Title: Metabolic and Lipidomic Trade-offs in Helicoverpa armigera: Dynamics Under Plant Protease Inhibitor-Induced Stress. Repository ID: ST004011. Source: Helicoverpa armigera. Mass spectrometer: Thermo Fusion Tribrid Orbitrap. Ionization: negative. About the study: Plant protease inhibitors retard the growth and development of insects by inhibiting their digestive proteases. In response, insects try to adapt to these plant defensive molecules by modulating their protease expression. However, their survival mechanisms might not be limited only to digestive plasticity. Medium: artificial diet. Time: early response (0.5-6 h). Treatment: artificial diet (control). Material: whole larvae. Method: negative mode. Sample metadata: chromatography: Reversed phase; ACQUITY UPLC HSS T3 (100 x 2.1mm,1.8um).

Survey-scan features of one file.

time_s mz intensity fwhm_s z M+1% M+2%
167 830.264 2.4e4 18 - - -
167 407.258 2.3e4 14 1 35 51
167 690.277 1.8e4 19 - - -
167 404.257 1.3e4 16 - - -
167 764.202 1.2e4 14 - - -
167 561.244 1.0e4 19 - - -
169 395.291 7.6e4 16 1 24 16
169 553.270 5.8e4 18 - - -
169 748.228 5.3e4 18 1 32 9
169 674.224 3.9e4 23 - - -
169 590.347 3.6e4 21 - - -
169 551.299 3.4e4 11 1 25 29
169 836.281 3.2e4 19 1 36 -
169 629.315 2.8e4 12 1 30 -
169 742.212 2.7e4 19 1 32 -
169 611.326 2.7e4 32 - - -
169 611.254 2.6e4 23 - - -
169 407.188 2.4e4 19 1 20 -
169 810.199 1.7e4 21 1 47 -
169 679.242 1.4e4 23 - - -
169 578.318 1.4e4 12 - - -
169 620.338 1.3e4 27 - - -
169 475.176 1.1e4 16 - - -
169 784.268 1.0e4 16 - - -
169 605.238 9.9e3 27 - - -
169 992.608 9.5e3 9 - - -
170 581.315 8.8e4 25 1 35 8
170 604.331 3.2e4 23 1 41 -
170 424.156 3.2e4 19 1 28 -
170 816.216 3.1e4 16 1 32 -
170 622.342 2.7e4 28 - - -
170 395.153 2.3e4 18 - - -
170 733.417 2.0e4 14 1 50 -
170 670.212 1.9e4 18 - - -
170 621.257 1.7e4 18 - - -
170 904.268 1.6e4 16 1 38 -
170 566.314 1.6e4 18 - - -
170 360.715 1.5e4 37 - - -
170 884.203 1.5e4 16 - - -
170 396.161 1.5e4 16 - - -
170 453.323 1.4e4 30 1 40 -
170 738.200 1.3e4 14 - - -
170 733.280 1.1e4 27 - - -
170 465.250 9.0e3 32 - - -
172 812.560 3.8e4 9 1 59 -
172 440.151 3.5e4 16 1 20 -
174 362.247 6.4e4 18 1 24 35
174 381.232 3.2e4 11 1 17 -
174 374.327 1.7e4 14 - - -
174 502.295 1.6e4 32 - - -
176 971.611 7.5e4 14 1 50 -
176 1059.663 4.9e4 12 1 47 20
176 1127.650 2.0e4 16 1 58 -
176 902.624 1.9e4 19 1 64 -
176 578.346 1.5e4 18 - - -
176 1175.573 1.1e4 16 - - -
176 640.346 9.7e3 19 - - -
177 540.356 4.3e4 18 - - -
177 540.300 2.3e4 14 - - -
177 1107.586 2.2e4 12 1 69 -
177 1195.637 1.2e4 14 - - -
177 540.370 1.1e4 9 - - -
177 654.310 1.0e4 18 - - -
177 416.302 9.0e3 16 - - -
179 480.309 8.8e4 14 1 24 -
179 1039.598 3.3e4 12 1 49 -
179 1171.638 2.8e4 11 1 47 -
179 541.308 2.0e4 12 - - -
179 1017.617 1.1e4 14 - - -
179 728.277 1.1e4 16 - - -
179 686.261 1.1e4 14 - - -
179 660.291 1.1e4 16 1 47 -
179 592.291 1.1e4 14 - - -
181 812.280 6.7e4 19 1 38 13
181 670.289 4.9e4 18 1 34 -
181 598.289 4.9e4 16 1 24 31
181 1103.650 4.3e4 12 1 59 18
181 738.276 4.1e4 18 1 36 -
181 666.277 3.6e4 18 1 35 24
181 806.264 3.0e4 18 1 33 -
181 624.292 2.6e4 16 1 26 -
181 734.264 2.2e4 18 1 30 33
181 692.280 2.1e4 16 1 28 -
181 947.611 1.9e4 14 1 41 -
181 948.255 1.7e4 18 - - -
181 942.238 1.4e4 18 - - -
181 760.267 1.3e4 18 - - -
181 495.273 1.2e4 60 - - -
181 828.254 1.1e4 16 - - -
181 722.297 1.1e4 16 - - -
181 822.236 1.1e4 16 - - -
183 880.268 3.2e4 19 1 36 -
183 409.236 2.5e4 32 - - -
183 874.251 2.4e4 18 1 32 -
183 592.303 1.6e4 12 - - -
183 802.252 1.5e4 18 - - -
183 507.315 1.2e4 30 - - -
183 870.239 1.2e4 12 - - -
183 890.540 1.1e4 32 - - -
184 402.268 1.2e4 16 - - -
